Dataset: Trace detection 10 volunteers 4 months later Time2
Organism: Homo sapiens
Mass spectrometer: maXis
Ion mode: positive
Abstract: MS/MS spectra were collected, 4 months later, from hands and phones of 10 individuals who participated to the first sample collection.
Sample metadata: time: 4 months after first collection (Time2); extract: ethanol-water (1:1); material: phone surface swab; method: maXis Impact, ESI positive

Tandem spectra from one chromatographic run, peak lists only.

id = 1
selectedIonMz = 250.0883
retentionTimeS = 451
#MZ	Abundance [%]
97.1058	27
105.0321	39
158.9579	10
168.1374	13
177.0498	19
177.0684	23
178.0815	21
179.0921	19
182.0875	8
203.0789	24
204.0797	54
204.9115	10
205.0728	17
232.0778	100
233.0768	16
250.0856	29

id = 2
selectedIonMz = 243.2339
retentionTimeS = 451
#MZ	Abundance [%]
85.1036	19
89.0572	13
97.1039	18
101.0638	18
103.0732	15
104.0831	15
106.9534	23
121.1113	19
136.1257	13
149.1404	18
161.9680	17
170.1823	13
173.1497	12
201.1202	13
205.1908	10
223.2108	9
224.1455	23
226.1822	13
243.2320	100

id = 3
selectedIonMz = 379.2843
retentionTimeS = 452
#MZ	Abundance [%]
179.1027	7
187.0243	8
214.2487	6
220.0259	6
232.0806	5
243.0678	6
250.0878	8
253.1678	7
285.0374	4
297.2550	6
323.1994	7
332.2807	7
334.1604	7
335.2928	6
337.2745	6
339.1668	6
343.1957	6
352.2246	8
377.2186	6
377.3036	9
377.3848	6
379.2825	100

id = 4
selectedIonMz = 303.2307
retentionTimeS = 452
#MZ	Abundance [%]
137.1376	17
149.1282	34
280.8829	30
289.8320	30
303.2332	100

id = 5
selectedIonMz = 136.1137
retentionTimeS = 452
#MZ	Abundance [%]
105.0722	4
121.0893	1
136.1120	100

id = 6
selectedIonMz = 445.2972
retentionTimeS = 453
#MZ	Abundance [%]
83.0809	8
145.1043	9
203.0894	11
233.1065	8
233.1551	10
244.1799	9
299.1796	10
312.2629	8
343.2105	9
347.1632	10
356.2888	9
379.2789	10
384.1927	9
385.3287	11
409.3668	8
410.3176	8
411.3651	11
418.8923	8
425.3487	10
443.2918	10
443.3669	8
445.2931	100

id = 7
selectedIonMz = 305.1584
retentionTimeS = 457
#MZ	Abundance [%]
108.0679	7
128.1495	11
165.1115	10
169.0913	6
187.8257	1
197.2306	8
211.9917	6
260.2214	7
263.1220	6
275.0536	10
281.2138	5
303.1105	2
303.2283	3
305.1565	100

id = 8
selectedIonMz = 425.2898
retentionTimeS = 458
#MZ	Abundance [%]
81.0329	4
97.0980	3
111.0473	4
113.0584	3
121.1057	3
156.1327	3
173.1628	4
209.1496	4
228.9683	3
245.1886	3
265.1982	4
284.1914	4
293.2370	3
324.3347	3
325.1954	3
355.2266	3
422.2677	4
423.2113	3
423.2776	3
423.3094	10
423.3522	6
425.2871	100

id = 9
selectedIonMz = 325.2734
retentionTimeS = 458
#MZ	Abundance [%]
84.0907	9
112.0428	12
121.1003	7
137.1306	10
145.0995	10
151.1278	14
163.1556	12
176.1559	13
180.1484	10
183.1229	12
187.1550	9
189.0219	11
197.1911	8
207.0394	8
233.2129	9
243.2323	9
279.2643	10
282.2823	8
285.2795	10
307.2925	16
319.1904	10
325.2692	100

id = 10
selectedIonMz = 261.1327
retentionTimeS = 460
#MZ	Abundance [%]
123.1191	11
133.0985	8
137.0933	7
137.1306	6
203.1443	14
221.1550	8
222.1832	8
222.7709	5
245.1355	8
261.1300	100

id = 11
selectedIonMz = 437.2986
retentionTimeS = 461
#MZ	Abundance [%]
109.0631	5
111.1157	4
169.0916	4
175.1457	5
199.0175	5
225.1687	4
229.1039	4
233.2281	5
236.1306	4
267.2700	5
337.0992	4
349.7155	7
367.2875	4
401.2654	5
407.3159	4
419.3067	5
420.3234	6
421.3277	5
422.3905	5
435.2152	4
435.3134	7
437.2960	100

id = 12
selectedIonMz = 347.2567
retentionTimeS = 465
#MZ	Abundance [%]
111.1137	10
137.0982	6
239.0696	7
296.1275	1
314.1264	6
331.1444	7
344.0963	5
347.2552	100

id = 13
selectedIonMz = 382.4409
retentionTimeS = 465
#MZ	Abundance [%]
123.1166	7
131.0950	8
133.1194	6
189.0166	5
214.2497	16
216.2608	5
239.2358	5
259.2333	7
270.3177	5
291.2673	8
296.0830	7
304.3207	6
313.2065	5
322.8028	6
333.2483	5
336.1392	5
338.3417	13
338.3943	8
339.3542	7
341.2118	5
366.8129	5
382.4384	100

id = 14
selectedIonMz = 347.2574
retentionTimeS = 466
#MZ	Abundance [%]
283.1128	8
289.1487	7
299.1081	4
305.2557	8
306.2719	8
327.2955	6
345.2163	10
345.3458	2
347.2562	100

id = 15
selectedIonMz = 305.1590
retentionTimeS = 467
#MZ	Abundance [%]
159.1064	11
175.1092	8
181.0207	10
203.1154	11
220.9426	12
284.7258	11
305.1577	100

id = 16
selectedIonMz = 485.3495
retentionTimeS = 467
#MZ	Abundance [%]
111.0803	65
115.1206	59
117.0957	63
155.1028	65
157.0845	69
188.1041	78
216.9292	74
231.1211	73
233.1162	81
255.1006	63
275.2255	70
276.1705	72
313.2702	100
351.2289	57
375.2585	53
386.3148	64
405.3790	53
423.3081	56
447.8030	60
450.3546	67
469.3497	71
483.3865	56

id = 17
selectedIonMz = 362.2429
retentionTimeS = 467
#MZ	Abundance [%]
90.9791	15
158.9608	15
180.9457	11
219.9261	7
226.9461	24
237.1199	13
240.0526	9
277.3194	5
301.1734	10
301.2252	13
302.1827	7
303.2388	8
316.2397	11
358.9657	10
362.2427	100

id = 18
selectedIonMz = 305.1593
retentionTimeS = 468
#MZ	Abundance [%]
125.0970	10
236.1308	7
265.1110	7
272.1566	11
280.8433	10
301.7224	8
303.2350	10
305.1588	100

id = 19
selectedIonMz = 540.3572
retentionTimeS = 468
#MZ	Abundance [%]
89.0607	9
145.0997	9
163.1100	9
183.1016	8
239.1494	9
244.1584	10
283.1761	8
283.2672	8
303.0375	9
327.1964	11
347.2527	9
403.2776	11
433.2623	11
463.3943	10
474.8102	9
495.4066	8
496.3416	10
537.3807	15
538.3356	21
538.4097	10
538.4664	18
540.3547	100

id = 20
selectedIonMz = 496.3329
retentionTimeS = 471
#MZ	Abundance [%]
89.0585	7
97.0666	8
125.1280	6
154.1150	6
177.1142	7
203.1036	7
209.0488	7
211.2357	7
212.2464	6
217.1067	7
224.0382	7
226.0714	6
226.9491	7
245.1387	6
330.2140	8
439.3518	6
441.3355	7
471.3466	7
492.6590	8
494.2417	8
494.3517	12
496.3277	100

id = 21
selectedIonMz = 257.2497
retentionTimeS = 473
#MZ	Abundance [%]
83.0827	9
102.0928	13
109.0963	15
111.1283	15
117.0899	15
119.0547	11
129.9874	12
131.1039	14
145.1187	12
159.1336	15
185.1511	9
188.1719	14
217.1747	13
219.2149	19
257.2472	100

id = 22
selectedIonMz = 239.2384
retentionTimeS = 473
#MZ	Abundance [%]
81.0705	95
83.0827	25
90.9789	65
95.0847	85
123.1082	100
125.1258	65
137.1353	57
151.1473	89
156.9844	32
181.1535	88
193.1236	65
198.1228	83
222.1803	68
239.2399	78

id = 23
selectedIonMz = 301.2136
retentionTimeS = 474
#MZ	Abundance [%]
131.1039	24
240.2432	23
244.8895	17
258.2576	35
283.2997	22
294.7726	10
299.2279	25
301.2108	100

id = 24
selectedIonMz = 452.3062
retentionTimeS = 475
#MZ	Abundance [%]
81.0312	13
90.9771	15
142.9430	14
154.0510	13
159.1062	14
173.1548	13
177.1163	14
185.1323	15
201.0217	14
214.1617	12
221.1376	11
295.2720	12
308.2985	13
348.7600	11
383.3181	12
392.3145	13
396.3654	11
434.3867	12
437.2441	13
450.2696	14
450.3294	20
452.3036	100

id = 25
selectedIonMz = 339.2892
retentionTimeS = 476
#MZ	Abundance [%]
81.0689	4
107.0874	3
109.0986	3
115.0672	3
128.8398	3
135.1154	3
150.1266	3
171.1301	2
177.1667	2
255.2340	3
277.2463	2
281.0903	2
299.1733	3
301.1421	2
304.3660	2
316.1016	2
321.3137	2
322.2633	2
336.8879	1
337.0984	5
337.7359	1
339.2877	100

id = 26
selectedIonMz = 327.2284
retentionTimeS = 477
#MZ	Abundance [%]
97.0942	12
97.1158	9
99.0791	8
113.1339	12
121.1049	12
136.1190	10
151.1354	9
151.1550	9
153.1261	10
157.1243	10
196.1810	9
197.1803	11
247.2313	10
248.2428	11
267.1240	7
282.2827	11
283.2771	9
284.2580	9
285.2934	7
289.1520	13
325.2355	8
327.2300	100

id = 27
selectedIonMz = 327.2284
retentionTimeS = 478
#MZ	Abundance [%]
97.0706	10
125.0881	10
163.1481	7
164.1487	7
222.1242	8
248.2422	8
250.2506	8
261.1209	6
266.2560	6
268.2700	7
269.2586	8
282.2797	9
283.2664	8
284.2676	7
285.2847	9
299.1524	7
300.0929	9
311.2934	7
321.2849	6
325.1276	6
325.2783	6
327.2297	100

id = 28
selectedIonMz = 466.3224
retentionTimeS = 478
#MZ	Abundance [%]
81.0294	6
139.0696	5
141.1001	4
153.0458	5
185.1675	5
193.1930	5
197.1466	5
225.1151	5
265.2438	4
313.2675	4
325.1850	5
339.2405	4
360.3315	5
398.2853	5
407.3350	7
411.3265	5
424.4384	6
430.3095	4
446.3127	5
449.3788	4
464.3362	7
466.3187	100

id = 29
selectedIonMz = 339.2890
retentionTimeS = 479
#MZ	Abundance [%]
83.0863	12
95.0905	10
114.0934	9
115.0798	11
121.1135	9
125.1303	9
129.1131	9
139.0507	9
149.1355	11
153.1234	11
163.1455	12
167.1505	13
198.9473	10
210.1899	9
268.2640	13
296.3293	11
303.3040	16
304.3157	12
305.1716	11
308.1409	12
337.0984	11
339.2870	100

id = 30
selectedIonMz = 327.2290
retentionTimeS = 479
#MZ	Abundance [%]
85.1011	13
124.9344	4
125.1036	9
125.1347	14
149.1306	10
185.1267	10
203.1717	7
233.0883	9
261.0756	10
266.2574	12
282.2655	14
284.2831	11
285.2526	3
285.2828	9
285.3064	9
302.2235	5
312.1505	9
325.1272	13
325.2672	13
327.2261	100
